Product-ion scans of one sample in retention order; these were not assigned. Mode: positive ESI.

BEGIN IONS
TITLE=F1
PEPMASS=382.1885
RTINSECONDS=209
382.1902 100
120.0810 41
END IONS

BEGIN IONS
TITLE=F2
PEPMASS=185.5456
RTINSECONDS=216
168.0181 6
167.0229 6
166.0197 100
165.0137 3
139.0075 5
138.0206 5
137.0161 24
136.0762 31
134.0482 17
122.0598 24
118.9430 3
108.0799 7
107.0741 15
106.0654 18
105.0454 3
94.0658 3
92.0507 3
80.0514 5
END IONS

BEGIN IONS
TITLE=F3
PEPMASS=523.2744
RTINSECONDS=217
523.2723 100
521.7721 6
521.2686 17
520.7688 28
520.2658 53
498.2510 8
437.2327 4
349.1855 5
277.1059 5
251.0843 4
END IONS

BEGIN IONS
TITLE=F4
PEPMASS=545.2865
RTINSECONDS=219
545.2864 100
543.7795 3
543.2787 13
542.7766 25
542.2769 45
520.7622 3
476.2379 2
243.1208 3
180.1029 3
159.0983 3
133.0862 5
89.0627 2
END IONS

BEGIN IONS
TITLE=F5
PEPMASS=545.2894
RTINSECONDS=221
545.2857 100
543.2828 13
542.7781 23
542.2778 31
520.7715 4
520.2533 3
437.2359 5
393.2088 6
349.1846 5
321.1261 3
305.1561 5
180.1046 3
133.0852 4
END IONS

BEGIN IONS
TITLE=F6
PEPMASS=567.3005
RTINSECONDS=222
567.2994 100
565.7917 2
565.2916 10
564.7925 18
564.2903 30
542.2868 3
536.2565 1
535.7648 1
437.2362 1
393.2094 1
349.1866 1
305.1619 1
261.1315 1
177.1101 2
155.0704 1
133.0860 2
120.0820 2
89.0616 2
END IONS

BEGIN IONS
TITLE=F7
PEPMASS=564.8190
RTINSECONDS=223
542.7775 55
542.2731 87
535.7728 45
437.2396 75
393.2090 72
349.1832 52
321.1299 53
305.1564 57
277.0952 47
261.1343 59
217.1068 63
180.1026 87
133.0858 100
121.0631 54
89.0586 40
END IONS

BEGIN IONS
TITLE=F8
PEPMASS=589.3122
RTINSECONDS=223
589.3121 100
587.3071 13
586.8051 24
586.3019 35
586.0558 3
564.2906 4
481.2625 3
393.2079 4
180.0995 4
155.0698 3
133.0865 9
110.0704 3
89.0608 7
END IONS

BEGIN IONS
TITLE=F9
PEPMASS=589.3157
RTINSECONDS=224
589.3112 100
587.8071 2
587.3096 10
586.8050 21
586.3022 31
565.2913 2
564.2943 2
438.2371 1
393.2115 2
331.1750 2
305.1609 2
261.1302 2
180.0987 2
177.1107 1
133.0858 5
89.0621 3
END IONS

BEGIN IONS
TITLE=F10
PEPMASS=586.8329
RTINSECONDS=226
564.2892 40
558.0264 43
481.2661 63
437.2362 46
393.2128 73
133.0859 100
89.0565 44
END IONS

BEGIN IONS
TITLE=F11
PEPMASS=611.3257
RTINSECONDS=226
611.3254 100
609.8227 2
609.3168 10
608.8192 15
608.3160 26
586.2951 3
393.2075 1
305.1541 2
261.1318 2
180.1013 2
177.1138 3
171.0633 1
137.0603 2
133.0855 4
89.0617 3
87.0400 2
END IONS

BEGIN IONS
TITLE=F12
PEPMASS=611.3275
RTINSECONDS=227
611.3259 100
609.8173 3
609.3186 11
608.8166 16
608.3166 31
586.8115 1
586.3015 1
481.2682 3
437.2370 3
393.2069 2
349.1822 2
344.1711 1
277.0956 1
261.1313 2
180.1014 1
177.1124 1
155.0728 1
133.0846 3
END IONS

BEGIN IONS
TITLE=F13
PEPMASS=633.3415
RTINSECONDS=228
633.3383 100
631.8293 3
631.3220 7
630.8310 18
630.3276 31
608.3066 3
437.2306 3
349.1824 3
199.0962 3
177.1141 3
133.0858 6
89.0597 7
END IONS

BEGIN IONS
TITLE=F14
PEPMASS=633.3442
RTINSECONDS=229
633.3381 100
631.8292 2
631.3347 8
630.8318 15
630.3298 28
608.8165 2
525.2900 2
437.2303 2
393.2069 2
349.1829 1
305.1618 2
261.1292 2
199.0954 1
180.1028 1
177.1109 2
155.0736 1
133.0844 7
89.0602 4
END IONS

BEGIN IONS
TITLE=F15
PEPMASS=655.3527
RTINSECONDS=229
655.3506 100
653.3405 4
652.8426 16
652.3420 23
437.2376 2
393.2092 2
349.1861 4
305.1587 5
133.0864 3
END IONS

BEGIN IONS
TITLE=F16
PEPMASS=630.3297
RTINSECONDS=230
630.3300 100
609.3081 3
608.3105 3
525.2884 5
481.2589 5
437.2342 4
393.2066 6
349.1810 5
311.0782 4
305.1557 4
199.0963 3
177.1151 6
166.0893 3
156.0778 3
133.0863 6
89.0610 7
END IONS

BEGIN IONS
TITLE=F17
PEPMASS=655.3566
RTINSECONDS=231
655.3510 100
653.8505 3
653.3448 10
652.8452 17
652.3437 24
481.2654 2
437.2384 2
393.2111 1
333.0671 1
305.1512 1
177.1110 1
133.0858 4
89.0610 3
END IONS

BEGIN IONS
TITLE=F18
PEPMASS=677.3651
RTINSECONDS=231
677.3638 100
675.8515 3
675.3593 7
674.8572 14
674.3561 24
652.3407 2
569.3088 2
481.2625 3
437.2414 2
393.2068 2
349.1810 3
305.1552 2
287.1497 2
END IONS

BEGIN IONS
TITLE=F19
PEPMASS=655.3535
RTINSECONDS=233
655.3520 100
653.8455 2
653.3467 9
652.8426 14
652.3430 21
630.3272 1
525.2917 2
481.2638 2
437.2362 3
393.2129 1
349.1804 2
305.1575 2
243.1208 1
199.0910 1
180.1008 1
177.1119 2
133.0870 3
89.0618 4
END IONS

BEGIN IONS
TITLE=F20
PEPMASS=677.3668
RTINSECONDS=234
677.3640 100
675.8608 4
675.3594 8
674.8574 18
674.3549 26
652.3432 1
525.2981 1
481.2625 1
437.2310 2
393.2090 2
349.1848 1
305.1513 1
261.1282 2
251.0730 1
180.1039 1
177.1125 1
133.0855 4
89.0610 4
END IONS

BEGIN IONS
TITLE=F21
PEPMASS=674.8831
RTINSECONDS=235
569.3193 27
525.2843 23
481.2616 55
438.2405 28
437.2426 49
349.1850 27
305.1531 52
287.1458 34
243.1191 29
177.1108 49
134.0886 25
133.0848 100
125.0632 28
89.0604 47
END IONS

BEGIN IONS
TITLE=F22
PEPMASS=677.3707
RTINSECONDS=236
677.3621 100
675.3602 11
674.8579 17
674.3583 19
481.2650 4
437.2351 4
393.2092 3
305.1552 2
177.1115 9
157.0801 2
155.0737 3
137.0586 4
133.0870 18
113.0593 2
111.0448 3
91.0468 3
90.0631 3
89.0610 7
END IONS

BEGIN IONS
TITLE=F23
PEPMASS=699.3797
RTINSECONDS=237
699.3792 100
697.8653 2
697.3714 9
696.8699 19
696.3682 24
525.2785 2
481.2607 3
438.2383 2
437.2315 4
393.2058 3
349.1824 2
177.1132 3
133.0867 7
95.0513 2
89.0599 6
END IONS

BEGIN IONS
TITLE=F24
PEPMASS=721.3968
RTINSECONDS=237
721.3887 100
719.8889 3
719.3806 10
718.8818 16
718.3780 22
622.0190 2
525.2924 1
481.2518 2
473.2106 2
472.2046 1
393.2092 3
349.1846 2
305.1609 2
177.1169 2
166.0877 2
137.0573 1
133.0866 6
89.0586 3
END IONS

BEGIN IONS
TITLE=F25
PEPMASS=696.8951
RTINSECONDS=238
177.1122 31
133.0851 100
113.0620 20
89.0611 44
END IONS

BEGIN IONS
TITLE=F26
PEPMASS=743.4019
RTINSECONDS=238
743.4041 100
741.3992 8
740.8943 14
740.3945 28
740.3116 5
481.2597 5
137.0587 5
133.0861 20
89.0612 8
END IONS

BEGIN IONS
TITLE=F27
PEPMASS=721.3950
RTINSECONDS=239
721.3909 100
719.3826 7
718.8863 17
718.3798 19
569.3144 2
525.2916 3
481.2679 4
473.2159 2
472.2059 8
463.2482 2
437.2333 3
393.2069 3
305.1547 2
261.1287 3
177.1144 6
144.0780 2
133.0862 12
89.0610 3
END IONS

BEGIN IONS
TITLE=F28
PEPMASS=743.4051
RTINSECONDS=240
743.4020 100
741.8958 3
741.3986 5
740.8995 19
740.3922 21
525.2857 3
437.2338 3
393.2140 4
133.0858 6
END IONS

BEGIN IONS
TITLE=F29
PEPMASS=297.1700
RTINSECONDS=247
286.1661 14
285.1599 100
283.1433 14
271.1434 24
270.1342 29
269.1278 19
225.1384 15
224.1302 12
212.1303 18
211.1225 40
180.0991 15
164.0701 37
136.0735 17
126.0925 17
124.0759 35
110.0642 11
108.0801 7
83.0894 8
END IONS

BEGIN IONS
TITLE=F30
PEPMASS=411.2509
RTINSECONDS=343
411.2518 100
END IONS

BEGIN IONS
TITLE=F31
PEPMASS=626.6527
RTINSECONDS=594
625.0344 9
624.0335 68
623.0309 100
622.0262 6
559.0196 9
542.0073 7
541.0089 16
540.0031 4
478.9878 7
477.9901 9
476.9925 4
475.9942 3
456.9921 3
414.9812 3
394.9737 3
393.9704 6
331.9519 5
190.9012 10
END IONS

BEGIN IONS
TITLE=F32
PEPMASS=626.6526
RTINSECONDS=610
625.0341 8
624.0336 76
623.0311 100
622.0263 5
560.0196 4
559.0245 4
542.0114 7
541.0103 17
540.0124 4
479.9980 3
478.9952 5
477.9902 3
456.9908 4
415.9742 3
414.9769 3
394.9789 3
393.9626 3
190.9011 7
END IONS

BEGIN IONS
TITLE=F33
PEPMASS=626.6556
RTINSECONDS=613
625.0347 10
624.0322 67
623.0320 100
622.0259 6
560.0203 3
559.0226 5
542.0076 3
541.0114 12
540.0070 6
480.0014 2
478.9939 8
477.9853 3
475.9952 2
456.9910 4
414.9835 2
394.9695 3
291.9345 3
190.9024 6
END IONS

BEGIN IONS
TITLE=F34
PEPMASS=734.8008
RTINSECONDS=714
362.9289 10
294.9425 7
292.9651 5
226.9520 100
158.9634 27
156.9865 6
90.9784 10
END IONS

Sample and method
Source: Homo sapiens
Mass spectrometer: impact
Sample: material: feces; treatment: surgery (ileocolonic resection or colectomy); clinical group: Crohn's disease
Project: SEED Grants - IBD Fecal
